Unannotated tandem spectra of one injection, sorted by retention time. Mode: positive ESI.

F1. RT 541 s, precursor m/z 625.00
[
98.9843 = 3
194.0967 = 3
208.1123 = 7
210.0915 = 5
211.1010 = 5
220.1124 = 5
224.1075 = 3
226.1227 = 3
276.1748 = 5
284.3314 = 3
294.1850 = 100
295.1884 = 17
297.1859 = 3
316.1673 = 11
327.1569 = 5
337.1772 = 3
439.2303 = 6
519.3496 = 3
]

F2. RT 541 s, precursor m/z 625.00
[
98.9844 = 5
194.0966 = 2
208.1120 = 5
210.0917 = 4
211.1017 = 4
220.1121 = 4
224.1071 = 2
226.1227 = 2
276.1748 = 4
289.1545 = 3
294.1856 = 100
295.1879 = 17
297.1862 = 3
316.1675 = 10
327.1568 = 5
337.1775 = 3
439.2302 = 5
519.3502 = 3
]

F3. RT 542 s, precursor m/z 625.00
[
80.9738 = 2
98.9844 = 8
194.0964 = 2
208.1119 = 5
210.0916 = 3
211.1024 = 4
220.1120 = 3
226.1226 = 2
276.1746 = 4
289.1540 = 5
294.1851 = 100
295.1878 = 17
297.1860 = 4
315.1953 = 3
316.1676 = 9
327.1565 = 4
337.1772 = 4
439.2302 = 5
]

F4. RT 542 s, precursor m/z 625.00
[
80.9737 = 4
98.9845 = 14
194.0969 = 3
208.1121 = 5
210.0917 = 3
211.1038 = 5
220.1120 = 3
227.1081 = 3
276.1748 = 3
289.1544 = 8
294.1850 = 100
295.1888 = 17
297.1860 = 5
315.1957 = 5
316.1687 = 8
327.1572 = 5
337.1773 = 5
439.2306 = 7
]

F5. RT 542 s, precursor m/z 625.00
[
80.9739 = 9
98.9844 = 32
194.0966 = 5
208.1121 = 6
210.0918 = 5
211.1052 = 8
227.1074 = 6
276.1750 = 5
289.1541 = 20
294.1854 = 100
295.1880 = 22
296.2947 = 12
297.1856 = 11
315.1953 = 10
316.1694 = 10
327.1569 = 8
337.1774 = 11
439.2301 = 13
]

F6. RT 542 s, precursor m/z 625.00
[
80.9737 = 13
98.9843 = 48
194.0968 = 7
208.1120 = 7
211.1066 = 11
227.1071 = 9
289.1541 = 29
294.1853 = 100
295.1878 = 22
296.2947 = 25
297.1852 = 17
315.1954 = 13
316.1704 = 9
327.1569 = 8
335.1615 = 7
337.1772 = 19
439.2300 = 20
563.3759 = 9
]

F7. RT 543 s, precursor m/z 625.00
[
80.9736 = 17
98.9843 = 69
117.0909 = 11
211.1087 = 16
213.0915 = 14
227.1067 = 13
289.1543 = 40
294.1853 = 100
295.1870 = 23
296.2947 = 57
297.1852 = 33
297.2985 = 10
305.1518 = 15
315.1954 = 19
335.1613 = 15
337.1771 = 36
439.2303 = 34
563.3755 = 24
]

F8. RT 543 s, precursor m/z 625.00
[
80.9736 = 20
98.9842 = 80
211.1098 = 24
213.0914 = 26
227.1061 = 17
289.1540 = 44
294.1853 = 89
295.1857 = 23
296.2946 = 100
297.1851 = 53
297.2980 = 16
305.1518 = 29
315.1946 = 19
335.1615 = 29
337.1769 = 60
439.2294 = 51
501.3317 = 16
563.3751 = 49
]

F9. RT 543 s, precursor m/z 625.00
[
98.9842 = 57
117.0911 = 20
211.1110 = 26
213.0917 = 29
250.2168 = 18
262.2162 = 18
289.1546 = 29
294.1859 = 57
296.2949 = 100
297.1851 = 62
297.2988 = 17
305.1510 = 34
335.1622 = 31
337.1772 = 72
439.2300 = 64
501.3322 = 18
563.3760 = 52
605.3873 = 19
]

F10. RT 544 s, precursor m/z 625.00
[
98.9842 = 52
117.0911 = 23
211.1108 = 34
213.0906 = 33
250.2165 = 23
262.2172 = 28
289.1546 = 23
294.1858 = 47
296.2948 = 100
297.1852 = 89
305.1516 = 38
335.1620 = 32
337.1770 = 99
367.1526 = 26
439.2301 = 92
559.2306 = 24
563.3755 = 56
605.3860 = 32
]

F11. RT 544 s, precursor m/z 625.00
[
98.9843 = 32
211.1115 = 38
213.0910 = 25
250.2165 = 24
262.2163 = 27
294.1863 = 31
296.2948 = 63
297.1851 = 92
305.1515 = 28
335.1619 = 23
337.1775 = 100
367.1534 = 37
382.2735 = 21
439.2296 = 95
559.2294 = 24
563.3754 = 44
591.4468 = 23
605.3864 = 44
]

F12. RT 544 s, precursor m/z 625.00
[
98.9841 = 21
117.0909 = 19
201.0467 = 20
211.1117 = 41
250.2163 = 22
262.2166 = 25
279.0928 = 24
294.1863 = 20
296.2948 = 30
297.1847 = 90
337.1773 = 100
367.1521 = 41
382.2732 = 27
439.2299 = 85
559.2299 = 20
563.3763 = 23
605.3861 = 47
607.4006 = 27
]

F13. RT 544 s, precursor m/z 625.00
[
98.9845 = 17
117.0912 = 17
201.0472 = 22
211.1114 = 41
250.2164 = 21
262.2169 = 27
279.0930 = 21
297.1851 = 93
298.1883 = 17
313.1812 = 16
337.1772 = 100
338.1816 = 21
367.1526 = 48
382.2739 = 30
439.2305 = 80
523.2554 = 22
605.3859 = 54
607.4012 = 44
]

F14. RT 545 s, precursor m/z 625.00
[
98.9842 = 16
201.0467 = 23
211.1116 = 43
250.2164 = 21
262.2169 = 24
279.0938 = 21
297.1853 = 89
298.1886 = 17
301.2163 = 22
337.1775 = 100
338.1816 = 19
367.1529 = 43
382.2743 = 27
439.2307 = 64
523.2546 = 28
605.3862 = 57
606.3897 = 16
607.4016 = 57
]

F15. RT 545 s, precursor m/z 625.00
[
201.0466 = 16
211.1120 = 37
250.2169 = 19
262.2166 = 21
279.0936 = 17
297.1852 = 82
298.1887 = 16
301.2162 = 25
337.1776 = 100
338.1810 = 19
367.1524 = 37
382.2736 = 18
439.2304 = 54
523.2532 = 37
605.3867 = 57
606.3900 = 19
607.4019 = 60
608.4027 = 16
]

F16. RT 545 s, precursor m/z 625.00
[
128.0619 = 16
201.0472 = 18
211.1115 = 33
250.2173 = 17
262.2170 = 17
279.0936 = 15
297.1849 = 70
299.2000 = 16
301.2159 = 24
337.1777 = 100
338.1811 = 19
367.1519 = 29
383.2037 = 22
439.2309 = 53
523.2530 = 38
605.3866 = 59
606.3895 = 17
607.4016 = 51
]

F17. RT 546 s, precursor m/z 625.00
[
128.0622 = 19
157.1009 = 15
201.0467 = 15
211.1114 = 29
262.2170 = 17
279.0931 = 15
297.1846 = 62
299.2000 = 14
301.2154 = 19
337.1772 = 100
338.1815 = 20
367.1524 = 20
383.2037 = 23
439.2310 = 54
523.2520 = 37
605.3871 = 53
606.3892 = 16
607.4004 = 35
]

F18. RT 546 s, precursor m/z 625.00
[
128.0620 = 21
157.1007 = 16
189.0900 = 14
201.0461 = 14
211.1116 = 24
227.1065 = 16
279.0941 = 14
297.1852 = 57
299.1991 = 14
337.1771 = 100
338.1807 = 19
367.1521 = 14
383.2030 = 20
439.2310 = 53
523.2520 = 37
605.3862 = 51
606.3894 = 15
607.3999 = 24
]

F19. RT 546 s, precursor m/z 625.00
[
128.0618 = 21
143.0851 = 13
157.1016 = 17
211.1124 = 24
213.0914 = 17
227.1067 = 17
267.1743 = 15
297.1853 = 48
328.2268 = 18
337.1774 = 100
338.1809 = 19
350.2084 = 15
383.2037 = 15
439.2308 = 54
523.2522 = 37
605.3863 = 46
606.3896 = 15
607.3986 = 14
]

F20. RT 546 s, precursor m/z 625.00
[
128.0621 = 24
141.0696 = 15
143.0852 = 15
157.1011 = 16
185.0964 = 16
211.1115 = 25
213.0914 = 25
227.1069 = 21
267.1743 = 22
297.1852 = 50
328.2271 = 26
337.1773 = 100
338.1812 = 19
350.2084 = 26
439.2306 = 53
523.2526 = 41
605.3868 = 47
606.3892 = 15
]

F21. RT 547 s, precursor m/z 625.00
[
128.0621 = 28
141.0701 = 22
185.0961 = 37
197.0958 = 19
199.1117 = 20
200.1190 = 25
211.1118 = 65
213.0910 = 38
227.1072 = 24
267.1744 = 38
297.1853 = 57
305.1519 = 21
328.2269 = 47
337.1772 = 100
350.2086 = 46
439.2305 = 57
523.2527 = 41
605.3870 = 54
]

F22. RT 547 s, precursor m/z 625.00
[
128.0621 = 20
152.0623 = 18
185.0966 = 41
197.0965 = 23
199.1118 = 17
200.1195 = 29
211.1121 = 100
212.1160 = 19
213.0922 = 31
227.1073 = 18
267.1751 = 34
297.1856 = 48
328.2272 = 38
337.1778 = 73
350.2090 = 34
439.2310 = 46
523.2532 = 27
605.3872 = 42
]

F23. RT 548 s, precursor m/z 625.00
[
152.0622 = 13
153.0693 = 12
185.0965 = 25
196.0882 = 17
197.0954 = 15
200.1193 = 19
211.1119 = 100
212.1159 = 18
213.0917 = 15
225.1275 = 11
267.1746 = 17
297.1852 = 27
328.2275 = 16
337.1773 = 35
350.2086 = 15
439.2309 = 24
523.2535 = 10
605.3868 = 21
]

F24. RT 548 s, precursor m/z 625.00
[
152.0620 = 10
153.0695 = 11
165.0701 = 8
185.0963 = 13
196.0885 = 18
197.0950 = 9
200.1196 = 11
211.1120 = 100
212.1156 = 17
225.1278 = 11
267.1742 = 8
281.1912 = 8
297.1853 = 16
337.1775 = 18
415.2093 = 7
439.2313 = 15
594.3940 = 7
605.3872 = 11
]

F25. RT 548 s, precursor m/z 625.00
[
152.0619 = 9
153.0696 = 10
165.0698 = 6
168.0930 = 6
185.0966 = 8
196.0884 = 19
197.0945 = 7
200.1194 = 6
210.1037 = 6
211.1119 = 100
212.1155 = 17
225.1275 = 11
281.1903 = 8
297.1850 = 12
337.1773 = 12
415.2090 = 6
439.2319 = 11
605.3866 = 7
]

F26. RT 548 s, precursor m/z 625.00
[
152.0623 = 9
153.0694 = 10
165.0701 = 6
167.0855 = 5
168.0930 = 7
195.0809 = 5
196.0883 = 20
197.0942 = 6
210.1030 = 6
211.1120 = 100
212.1152 = 17
225.1276 = 12
281.1905 = 8
297.1855 = 10
337.1773 = 9
415.2093 = 5
439.2322 = 9
605.3866 = 4
]

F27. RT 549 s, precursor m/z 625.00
[
152.0618 = 8
153.0697 = 10
165.0703 = 6
167.0854 = 5
168.0930 = 7
193.1012 = 4
195.0806 = 5
196.0883 = 21
197.0938 = 5
210.1030 = 6
211.1119 = 100
212.1166 = 14
225.1275 = 11
281.1905 = 8
297.1851 = 9
327.2144 = 5
337.1774 = 8
439.2323 = 9
]

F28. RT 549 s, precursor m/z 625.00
[
152.0624 = 8
153.0697 = 10
165.0702 = 6
167.0852 = 4
168.0932 = 7
193.1012 = 4
195.0807 = 5
196.0886 = 20
197.0936 = 5
210.1029 = 6
211.1118 = 100
212.1151 = 12
225.1281 = 10
281.1906 = 7
297.1857 = 9
327.2143 = 6
337.1781 = 8
439.2329 = 8
]

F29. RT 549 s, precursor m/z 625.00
[
152.0620 = 8
153.0696 = 10
165.0696 = 6
167.0853 = 4
168.0930 = 7
195.0808 = 5
196.0883 = 22
197.0930 = 4
210.1020 = 6
211.1121 = 100
212.1154 = 18
221.0967 = 4
225.1276 = 10
281.1908 = 7
297.1854 = 10
327.2145 = 9
337.1774 = 9
439.2316 = 9
]

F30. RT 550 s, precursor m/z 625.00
[
152.0622 = 9
153.0697 = 11
165.0699 = 6
168.0930 = 7
195.0806 = 4
196.0884 = 22
210.1002 = 6
211.1120 = 100
212.1152 = 17
221.0968 = 6
225.1277 = 9
279.1732 = 4
281.1903 = 6
297.1850 = 12
327.2142 = 11
337.1775 = 11
439.2307 = 9
523.2544 = 4
]

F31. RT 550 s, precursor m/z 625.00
[
152.0617 = 9
153.0696 = 11
165.0702 = 6
167.0850 = 5
168.0928 = 7
193.1012 = 5
196.0882 = 22
211.1118 = 100
212.1152 = 16
221.0966 = 7
225.1273 = 7
279.1732 = 5
281.1908 = 6
297.1849 = 17
327.2138 = 12
337.1772 = 16
439.2306 = 11
618.3926 = 6
]

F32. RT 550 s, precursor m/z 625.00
[
152.0625 = 9
153.0698 = 11
165.0700 = 7
168.0935 = 8
196.0885 = 22
211.1122 = 100
212.1157 = 17
221.0971 = 10
279.1738 = 7
281.1923 = 6
297.1855 = 26
298.1925 = 6
327.2141 = 13
337.1776 = 25
439.2314 = 15
525.2674 = 6
618.3941 = 14
619.3983 = 6
]

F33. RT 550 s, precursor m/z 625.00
[
152.0622 = 10
153.0694 = 12
165.0696 = 9
196.0888 = 21
210.0900 = 9
211.1120 = 100
212.1152 = 16
221.0973 = 11
279.0943 = 9
279.1733 = 8
297.1852 = 40
298.1908 = 9
327.2132 = 13
337.1773 = 39
439.2309 = 20
525.2685 = 11
618.3938 = 28
619.3969 = 12
]

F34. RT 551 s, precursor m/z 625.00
[
152.0623 = 13
153.0694 = 13
196.0881 = 20
201.0476 = 15
210.0893 = 17
211.1119 = 100
212.1150 = 16
264.2326 = 13
279.0940 = 13
297.1849 = 69
298.1933 = 17
327.2138 = 12
337.1773 = 70
338.1815 = 13
439.2310 = 34
525.2678 = 22
618.3937 = 46
619.3979 = 20
]

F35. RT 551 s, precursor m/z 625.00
[
196.0881 = 14
201.0468 = 17
210.0881 = 24
211.1119 = 78
262.2175 = 14
264.2332 = 18
276.2322 = 14
279.0940 = 16
297.1854 = 94
298.1902 = 19
337.1775 = 100
338.1810 = 17
415.2095 = 14
439.2313 = 39
525.2676 = 31
529.2413 = 16
618.3942 = 49
619.3982 = 21
]

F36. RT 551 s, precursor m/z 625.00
[
201.0471 = 19
210.0879 = 21
211.1117 = 52
262.2171 = 14
264.2328 = 20
276.2323 = 14
279.0940 = 18
297.1855 = 100
298.1878 = 17
337.1777 = 97
338.1818 = 17
353.1722 = 14
357.1471 = 13
439.2319 = 40
525.2677 = 34
529.2416 = 21
618.3942 = 33
619.3972 = 16
]

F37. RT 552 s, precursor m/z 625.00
[
201.0470 = 18
210.0876 = 20
211.1113 = 37
227.1066 = 15
264.2320 = 21
276.2319 = 14
279.0939 = 16
297.1855 = 100
298.1890 = 20
305.1517 = 21
337.1775 = 98
338.1819 = 18
351.1545 = 18
439.2313 = 39
523.2533 = 15
525.2667 = 31
529.2414 = 23
618.3948 = 17
]

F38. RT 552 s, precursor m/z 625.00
[
201.0470 = 20
210.0881 = 20
211.1114 = 29
227.1075 = 19
264.2321 = 21
279.0944 = 19
297.1855 = 100
298.1900 = 21
305.1520 = 37
337.1775 = 98
338.1812 = 18
351.1554 = 40
357.2611 = 16
439.2311 = 47
489.3390 = 17
523.2527 = 18
525.2674 = 30
529.2407 = 22
]

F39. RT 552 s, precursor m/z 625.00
[
128.0627 = 23
211.1118 = 28
227.1067 = 27
264.2323 = 20
279.0937 = 19
297.1855 = 100
298.1891 = 22
305.1513 = 63
325.1778 = 21
337.1778 = 93
338.1821 = 18
351.1562 = 68
439.2309 = 57
489.3402 = 17
523.2516 = 20
525.2675 = 27
529.2409 = 24
608.3727 = 18
]

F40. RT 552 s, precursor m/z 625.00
[
128.0620 = 27
187.0755 = 21
199.0760 = 19
211.1116 = 24
227.1071 = 33
264.2329 = 22
297.1852 = 96
298.1889 = 20
305.1516 = 90
325.1777 = 26
337.1779 = 90
351.1562 = 100
352.1608 = 19
439.2308 = 62
523.2518 = 19
525.2672 = 25
529.2410 = 24
608.3718 = 18
]

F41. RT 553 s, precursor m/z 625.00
[
128.0619 = 25
187.0758 = 20
199.0753 = 18
201.0468 = 16
211.1114 = 20
227.1068 = 29
297.1853 = 72
298.1888 = 15
305.1515 = 86
306.1554 = 15
325.1773 = 21
337.1774 = 68
351.1563 = 100
352.1598 = 20
439.2304 = 53
523.2515 = 17
525.2675 = 18
529.2407 = 19
]

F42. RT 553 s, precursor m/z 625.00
[
128.0624 = 23
187.0757 = 18
199.0759 = 17
211.1120 = 18
227.1068 = 27
264.2335 = 15
297.1855 = 67
298.1890 = 13
305.1516 = 86
306.1551 = 14
325.1772 = 17
337.1778 = 62
351.1565 = 100
352.1598 = 19
439.2302 = 44
523.2524 = 17
525.2669 = 19
529.2420 = 18
]

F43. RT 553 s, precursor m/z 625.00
[
128.0619 = 25
187.0753 = 20
199.0754 = 18
211.1118 = 21
227.1066 = 29
264.2324 = 17
297.1851 = 76
305.1513 = 83
325.1776 = 18
337.1772 = 66
351.1560 = 100
352.1606 = 19
371.2404 = 16
439.2303 = 41
523.2511 = 21
525.2663 = 21
529.2408 = 19
611.3034 = 16
]

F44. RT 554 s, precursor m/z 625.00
[
128.0623 = 26
201.0468 = 18
211.1125 = 25
227.1067 = 32
264.2316 = 22
279.0932 = 18
297.1853 = 100
298.1887 = 22
305.1514 = 80
337.1772 = 87
351.1559 = 96
357.1473 = 18
371.2399 = 46
439.2302 = 37
523.2523 = 33
525.2679 = 26
529.2413 = 19
611.3047 = 19
]

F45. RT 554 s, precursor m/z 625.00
[
128.0623 = 19
211.1114 = 26
227.1067 = 28
264.2329 = 22
279.0939 = 17
297.1853 = 100
298.1897 = 20
305.1515 = 51
337.1777 = 82
351.1560 = 61
357.1473 = 26
357.2619 = 24
371.2406 = 77
413.1940 = 20
439.2311 = 28
523.2520 = 39
525.2681 = 25
611.3032 = 18
]

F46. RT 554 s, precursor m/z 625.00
[
211.1109 = 21
227.1072 = 20
264.2321 = 19
276.2333 = 14
297.1852 = 84
298.1885 = 17
305.1520 = 23
337.1777 = 71
351.1555 = 26
357.1469 = 38
357.2610 = 25
371.2400 = 100
372.2440 = 18
413.1936 = 21
439.2305 = 16
523.2512 = 38
525.2664 = 17
611.3032 = 16
]

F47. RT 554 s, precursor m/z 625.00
[
201.0463 = 11
211.1113 = 18
227.1065 = 15
264.2323 = 15
276.2323 = 11
279.0936 = 13
297.1848 = 67
298.1887 = 14
337.1769 = 47
351.1326 = 18
357.1472 = 46
357.2603 = 22
371.2399 = 100
372.2440 = 18
413.1922 = 16
415.2081 = 14
523.2505 = 30
525.2672 = 12
]

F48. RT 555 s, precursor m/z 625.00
[
201.0464 = 11
211.1115 = 15
227.1067 = 12
264.2322 = 16
279.0943 = 11
297.1853 = 67
298.1887 = 13
337.1773 = 40
351.1311 = 25
357.1470 = 59
357.2599 = 24
371.2403 = 100
372.2431 = 17
392.1571 = 11
413.1935 = 13
415.2090 = 21
479.2773 = 12
523.2521 = 27
]

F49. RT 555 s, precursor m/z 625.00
[
211.1114 = 19
264.2321 = 19
276.2321 = 14
279.0947 = 16
297.1850 = 78
298.1885 = 15
337.1772 = 38
351.1305 = 38
357.1468 = 82
357.2595 = 29
358.1501 = 14
371.2401 = 100
372.2436 = 17
376.1786 = 14
392.1569 = 18
401.2868 = 14
415.2088 = 32
523.2507 = 25
]

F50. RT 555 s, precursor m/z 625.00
[
201.0471 = 15
211.1122 = 20
264.2327 = 21
276.2328 = 15
279.0952 = 18
297.1855 = 85
298.1894 = 16
337.1778 = 37
351.1310 = 49
357.1476 = 100
357.2606 = 32
358.1510 = 16
371.2404 = 82
376.1794 = 18
392.1571 = 22
401.2874 = 19
415.2099 = 46
523.2523 = 23
]

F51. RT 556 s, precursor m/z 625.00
[
211.1119 = 18
251.1441 = 17
264.2323 = 22
297.1852 = 83
298.1899 = 16
337.1775 = 35
339.1918 = 15
351.1305 = 47
357.1472 = 100
357.2596 = 27
358.1500 = 16
371.2401 = 51
376.1783 = 16
392.1570 = 22
401.2878 = 22
415.2094 = 53
523.2527 = 20
618.3948 = 15
]

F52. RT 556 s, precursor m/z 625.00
[
158.1540 = 20
211.1119 = 20
251.1442 = 17
264.2329 = 20
297.1854 = 82
337.1776 = 34
339.1935 = 18
351.1305 = 50
357.1476 = 100
357.2601 = 24
371.2402 = 27
376.1796 = 17
392.1572 = 23
401.2877 = 23
415.2094 = 59
523.2531 = 18
618.3941 = 39
619.3973 = 17
]

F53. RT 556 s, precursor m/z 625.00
[
158.1538 = 42
211.1120 = 22
257.0805 = 20
264.2323 = 22
297.1853 = 85
337.1771 = 38
339.1921 = 17
341.2084 = 20
351.1303 = 45
357.1471 = 100
357.2591 = 17
376.1786 = 17
392.1568 = 21
401.2870 = 22
415.2088 = 63
523.2511 = 18
618.3940 = 67
619.3978 = 28
]

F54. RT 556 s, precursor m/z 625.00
[
158.1541 = 67
211.1119 = 26
240.2325 = 18
257.0817 = 27
264.2327 = 24
297.1855 = 91
298.1888 = 18
337.1778 = 40
339.1927 = 18
341.2081 = 23
351.1306 = 42
357.1472 = 100
392.1571 = 20
401.2873 = 20
415.2091 = 64
523.2518 = 22
618.3939 = 95
619.3972 = 43
]

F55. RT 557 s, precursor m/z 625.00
[
158.1540 = 80
211.1119 = 27
240.2325 = 23
257.0808 = 27
264.2325 = 23
297.1850 = 87
298.1884 = 18
313.2348 = 28
337.1774 = 41
341.2083 = 25
351.1302 = 41
357.1469 = 94
392.1563 = 18
401.2873 = 20
415.2089 = 56
523.2516 = 26
618.3939 = 100
619.3970 = 44
]

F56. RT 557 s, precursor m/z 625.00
[
158.1540 = 86
211.1117 = 29
240.2325 = 23
257.0811 = 24
264.2325 = 26
276.2328 = 18
297.1851 = 90
313.2349 = 55
337.1769 = 46
341.2081 = 22
351.1306 = 44
357.1472 = 98
392.1565 = 19
401.2870 = 26
415.2092 = 49
523.2516 = 30
618.3938 = 100
619.3970 = 45
]

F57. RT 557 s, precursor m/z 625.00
[
158.1540 = 82
211.1120 = 33
240.2331 = 23
264.2323 = 26
297.1854 = 100
298.1892 = 21
313.2352 = 92
337.1773 = 52
351.1302 = 43
357.1469 = 95
358.3669 = 35
401.2873 = 37
415.2089 = 37
415.2658 = 23
523.2512 = 33
618.3941 = 94
619.3967 = 41
622.4256 = 32
]

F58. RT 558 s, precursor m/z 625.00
[
158.1542 = 50
211.1118 = 32
264.2330 = 24
297.1855 = 87
313.2351 = 97
337.1776 = 46
351.1302 = 37
357.1474 = 81
358.3678 = 100
359.3711 = 21
401.2872 = 44
415.2092 = 26
415.2655 = 41
523.2519 = 30
618.3940 = 66
619.3968 = 30
622.4242 = 55
623.4275 = 23
]

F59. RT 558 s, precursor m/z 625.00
[
158.1543 = 14
211.1118 = 16
264.2322 = 10
297.1851 = 39
313.2352 = 46
337.1773 = 20
351.1307 = 16
357.1472 = 35
358.3680 = 100
359.3718 = 23
401.2875 = 25
415.2086 = 10
415.2664 = 30
523.2520 = 12
618.3935 = 21
619.3966 = 9
622.4243 = 36
623.4280 = 15
]

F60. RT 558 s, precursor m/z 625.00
[
211.1123 = 12
223.1123 = 6
264.2328 = 7
297.1853 = 26
313.2353 = 29
337.1774 = 13
340.3578 = 6
351.1310 = 10
357.1472 = 22
358.3680 = 100
359.3718 = 23
401.2874 = 19
415.2661 = 29
445.3136 = 8
523.2518 = 8
618.3940 = 9
622.4252 = 26
623.4290 = 11
]

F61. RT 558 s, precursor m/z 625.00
[
211.1119 = 13
223.1124 = 7
264.2324 = 7
297.1852 = 22
313.2352 = 19
337.1772 = 12
340.3576 = 7
351.1305 = 9
357.1471 = 20
358.3679 = 100
359.3717 = 23
401.2871 = 19
415.2666 = 30
416.2698 = 6
445.3128 = 8
523.2513 = 7
622.4249 = 21
623.4283 = 9
]

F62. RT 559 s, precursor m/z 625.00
[
211.1120 = 16
223.1122 = 9
264.2330 = 7
279.1745 = 8
297.1851 = 25
313.2355 = 16
337.1776 = 14
351.1308 = 9
357.1470 = 22
358.3682 = 100
359.3717 = 23
401.2875 = 22
415.2663 = 34
416.2699 = 7
445.3136 = 9
523.2519 = 7
622.4248 = 17
623.4287 = 7
]

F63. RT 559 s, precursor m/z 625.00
[
198.1039 = 10
209.0965 = 12
211.1118 = 23
223.1120 = 13
235.1693 = 17
262.1440 = 13
279.1749 = 15
297.1852 = 33
313.2352 = 15
337.1776 = 21
351.1304 = 12
357.1473 = 28
358.3680 = 100
359.3716 = 23
401.2874 = 29
415.2665 = 37
445.3135 = 12
622.4245 = 15
]

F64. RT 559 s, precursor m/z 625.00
[
209.0962 = 26
210.1028 = 19
211.1116 = 35
223.1123 = 20
235.1696 = 45
262.1440 = 34
264.2326 = 14
279.1748 = 32
297.1851 = 53
313.2349 = 17
337.1776 = 34
351.1306 = 20
357.1472 = 44
358.3679 = 100
359.3722 = 22
401.2875 = 39
415.2663 = 44
445.3135 = 17
]

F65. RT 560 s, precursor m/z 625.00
[
165.0701 = 28
179.1057 = 31
209.0965 = 61
210.1030 = 43
211.1113 = 52
223.1125 = 33
235.1697 = 100
262.1444 = 79
279.1748 = 66
297.1851 = 84
313.2355 = 29
337.1778 = 57
351.1303 = 32
357.1472 = 72
358.3681 = 91
401.2875 = 50
415.2664 = 45
445.3133 = 27
]

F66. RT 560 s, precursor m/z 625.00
[
165.0701 = 22
179.1061 = 31
209.0963 = 59
210.1031 = 43
211.1114 = 39
223.1118 = 20
235.1698 = 100
262.1443 = 71
277.1804 = 26
279.1749 = 62
297.1855 = 69
313.2356 = 28
337.1777 = 48
351.1305 = 26
357.1475 = 54
358.3675 = 35
401.2876 = 27
445.3136 = 24
]

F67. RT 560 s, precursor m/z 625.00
[
165.0700 = 20
179.1066 = 30
209.0967 = 60
210.1035 = 45
211.1110 = 33
227.1070 = 19
235.1698 = 100
262.1443 = 75
277.1803 = 26
279.1751 = 64
297.1855 = 64
313.2352 = 27
337.1776 = 46
351.1312 = 25
357.1475 = 51
357.2609 = 27
358.3675 = 18
445.3136 = 30
]

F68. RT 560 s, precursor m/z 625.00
[
165.0704 = 20
179.1063 = 32
209.0965 = 64
210.1035 = 52
211.1111 = 34
227.1071 = 20
235.1695 = 100
262.1442 = 78
277.1798 = 27
279.1749 = 68
297.1852 = 72
313.2354 = 28
324.3262 = 34
337.1776 = 52
351.1305 = 27
357.1471 = 58
357.2610 = 72
445.3140 = 45
]

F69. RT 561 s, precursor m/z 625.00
[
179.1061 = 15
209.0967 = 33
210.1033 = 26
211.1107 = 20
235.1694 = 51
262.1443 = 40
279.1751 = 35
297.1853 = 47
324.3260 = 27
326.3776 = 19
337.1773 = 32
351.1303 = 17
357.1474 = 38
357.2610 = 100
358.2645 = 18
445.3135 = 36
459.2924 = 16
606.3940 = 19
]

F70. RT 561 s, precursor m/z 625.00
[
209.0966 = 12
210.1032 = 9
211.1115 = 10
235.1699 = 19
262.1447 = 15
279.1754 = 14
284.2021 = 11
297.1853 = 26
324.3264 = 16
326.3785 = 17
337.1779 = 16
351.1310 = 9
357.1475 = 20
357.2615 = 100
358.2654 = 19
445.3138 = 23
459.2931 = 15
606.3946 = 16
]

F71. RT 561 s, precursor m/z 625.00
[
209.0966 = 5
211.1114 = 7
235.1696 = 7
262.1440 = 5
279.1751 = 6
284.2014 = 9
297.1851 = 17
324.3263 = 12
326.3781 = 14
337.1774 = 10
351.1306 = 7
357.1473 = 13
357.2614 = 100
358.2652 = 19
445.3139 = 18
459.2929 = 15
606.3941 = 12
607.3967 = 5
]

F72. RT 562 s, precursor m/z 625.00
[
133.0867 = 4
211.1119 = 5
284.2010 = 8
297.1850 = 14
301.2169 = 5
324.3265 = 11
326.3780 = 10
337.1777 = 8
351.1313 = 5
357.1477 = 11
357.2617 = 100
358.2651 = 21
445.3141 = 15
459.2932 = 15
489.3405 = 4
606.3948 = 10
607.3977 = 4
622.4255 = 4
]

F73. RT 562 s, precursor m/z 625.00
[
133.0871 = 4
211.1122 = 5
284.2021 = 7
297.1856 = 12
301.2168 = 13
324.3267 = 11
326.3786 = 6
337.1778 = 7
351.1309 = 4
357.1476 = 9
357.2621 = 100
358.2653 = 22
445.3141 = 13
459.2934 = 14
489.3403 = 3
606.3940 = 6
618.3949 = 4
622.4252 = 5
]

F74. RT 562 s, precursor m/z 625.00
[
163.0757 = 8
211.1124 = 5
284.2018 = 5
297.1855 = 13
301.2167 = 34
302.2202 = 7
324.3268 = 13
337.1778 = 7
357.1474 = 9
357.2621 = 100
358.2654 = 21
369.3844 = 4
445.3140 = 11
459.2935 = 13
606.3944 = 4
618.3947 = 9
619.3988 = 4
622.4255 = 6
]

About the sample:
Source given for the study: cover crops
Study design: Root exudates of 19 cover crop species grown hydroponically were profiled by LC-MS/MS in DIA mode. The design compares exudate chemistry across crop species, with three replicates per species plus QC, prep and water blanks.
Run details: method: UPLC T3 column, positive mode, Q-TOF DIA; material: root exudate; setting: hydroponic
Title: CoverCrop RootExudates LCMS/MS DIA
Keywords: cover crops, root exudates
